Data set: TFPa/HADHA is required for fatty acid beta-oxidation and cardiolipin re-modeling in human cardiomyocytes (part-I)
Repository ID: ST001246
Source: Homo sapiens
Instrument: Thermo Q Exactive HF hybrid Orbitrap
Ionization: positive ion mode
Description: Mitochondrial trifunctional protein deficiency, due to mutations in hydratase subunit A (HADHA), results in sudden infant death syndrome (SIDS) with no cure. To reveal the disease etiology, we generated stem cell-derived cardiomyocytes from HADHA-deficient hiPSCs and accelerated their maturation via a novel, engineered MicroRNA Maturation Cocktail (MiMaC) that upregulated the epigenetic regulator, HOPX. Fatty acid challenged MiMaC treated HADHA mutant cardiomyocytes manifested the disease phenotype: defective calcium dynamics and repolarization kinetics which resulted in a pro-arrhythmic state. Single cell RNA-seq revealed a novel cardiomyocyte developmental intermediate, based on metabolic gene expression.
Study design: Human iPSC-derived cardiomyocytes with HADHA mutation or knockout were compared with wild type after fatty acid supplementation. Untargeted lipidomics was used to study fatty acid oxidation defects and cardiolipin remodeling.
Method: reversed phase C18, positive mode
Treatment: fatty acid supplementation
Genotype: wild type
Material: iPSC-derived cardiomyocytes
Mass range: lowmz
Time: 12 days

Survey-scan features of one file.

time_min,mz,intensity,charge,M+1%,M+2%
9.85,301.194,1.8e5,-,-,-
9.86,214.080,1.5e6,-,-,-
9.86,198.177,2.5e5,-,-,-
9.86,217.967,1.8e5,-,-,-
9.86,159.030,7.6e5,-,-,-
9.86,917.699,3.7e5,1,76,38
9.86,226.217,1.8e5,-,-,-
9.87,794.723,2.0e6,1,58,-
9.87,980.863,6.9e5,1,75,24
9.87,951.815,5.4e5,-,-,-
9.87,369.352,2.8e5,-,-,-
9.87,279.174,2.8e5,-,-,-
9.87,1018.879,2.4e5,-,-,-
9.87,938.813,2.0e5,-,-,-
9.87,878.816,1.9e5,1,36,-
9.87,904.735,1.8e5,-,-,-
9.88,966.848,1.1e6,1,81,23
9.88,930.750,2.0e5,-,-,-
9.89,992.864,1.0e6,1,68,25
9.89,1006.880,7.1e5,1,71,42
9.89,978.846,2.3e5,1,83,-
9.89,943.715,3.9e5,1,62,-
9.89,952.830,3.1e5,1,46,-
9.89,668.655,2.0e5,-,-,-
9.89,1024.833,1.8e5,-,-,-
9.90,825.694,1.9e6,1,54,20
9.90,890.817,6.0e5,1,56,31
9.90,601.519,2.0e5,-,-,-
9.90,986.703,1.9e5,-,-,-
9.91,904.832,4.7e5,1,57,-
9.91,130.164,3.4e5,-,-,-
9.91,214.105,4.8e5,-,-,-
9.91,214.955,2.6e5,-,-,-
9.91,213.229,2.3e5,-,-,-
9.92,210.313,1.7e5,-,-,-
9.93,130.161,6.3e5,-,-,-
9.93,214.146,1.8e5,-,-,-
9.94,214.102,1.0e6,-,-,-
9.94,214.109,3.2e5,-,-,-
9.94,980.775,2.0e5,-,-,-
9.96,186.054,1.8e5,-,-,-
9.97,916.833,7.5e5,1,68,25
9.97,849.765,3.7e5,-,-,-
9.97,825.817,3.5e5,-,-,-
9.97,931.851,2.7e5,-,-,-
9.97,867.684,2.1e5,-,-,-
9.97,726.697,2.0e5,-,-,-
9.97,903.818,1.7e5,-,-,-
9.98,214.101,8.8e5,-,-,-
9.98,214.069,2.3e5,-,-,-
9.98,214.952,2.0e5,-,-,-
9.99,893.700,5.3e5,1,73,29
10.00,956.863,1.6e6,1,66,29
10.00,928.831,5.6e5,1,64,-
10.00,930.847,5.4e5,-,-,-
10.00,752.712,4.1e5,1,53,-
10.00,218.188,3.6e5,-,-,-
10.00,914.817,3.1e5,1,67,-
10.00,935.683,3.1e5,1,58,54
10.00,480.396,2.7e5,-,-,-
10.00,750.558,2.6e5,-,-,-
10.00,218.195,2.2e5,-,-,-
10.00,218.440,2.0e5,-,-,-
10.00,757.668,1.6e5,-,-,-
10.01,968.864,2.3e6,1,60,22
10.01,369.351,1.9e6,1,36,-
10.01,690.618,1.7e6,1,54,-
10.01,982.879,1.1e6,1,75,27
10.01,129.102,6.7e5,-,-,-
10.01,919.715,5.3e5,1,60,29
10.01,954.847,4.5e5,1,61,-
10.01,224.692,2.8e5,-,-,-
10.01,198.177,2.3e5,-,-,-
10.01,224.699,1.9e5,-,-,-
10.02,695.574,2.6e5,-,-,-
10.02,940.828,2.4e5,-,-,-
10.02,213.232,2.3e5,-,-,-
10.03,692.624,1.8e5,-,-,-
10.04,961.700,2.5e5,-,-,-
10.04,696.577,1.6e5,-,-,-
10.05,716.634,4.0e5,1,47,-
10.06,1000.832,1.2e6,1,70,35
10.06,954.760,1.0e6,-,-,-
10.06,1005.788,3.8e5,1,51,-
10.06,1044.894,3.2e5,-,-,-
10.06,981.778,2.6e5,-,-,-
10.06,1019.882,2.3e5,-,-,-
10.06,1033.898,2.3e5,-,-,-
10.08,953.757,1.4e6,-,-,-
10.08,979.772,1.2e6,1,62,-
10.08,1018.880,3.5e5,-,-,-
10.08,1045.899,2.6e5,-,-,-
10.08,1032.894,2.2e5,-,-,-
10.08,917.836,2.2e5,-,-,-
10.08,1058.910,2.2e5,1,31,-
10.09,152.047,1.9e5,-,-,-
10.10,227.206,2.5e5,-,-,-
10.10,304.211,2.1e5,-,-,-
10.10,303.147,2.1e5,-,-,-
10.10,214.033,1.9e5,-,-,-
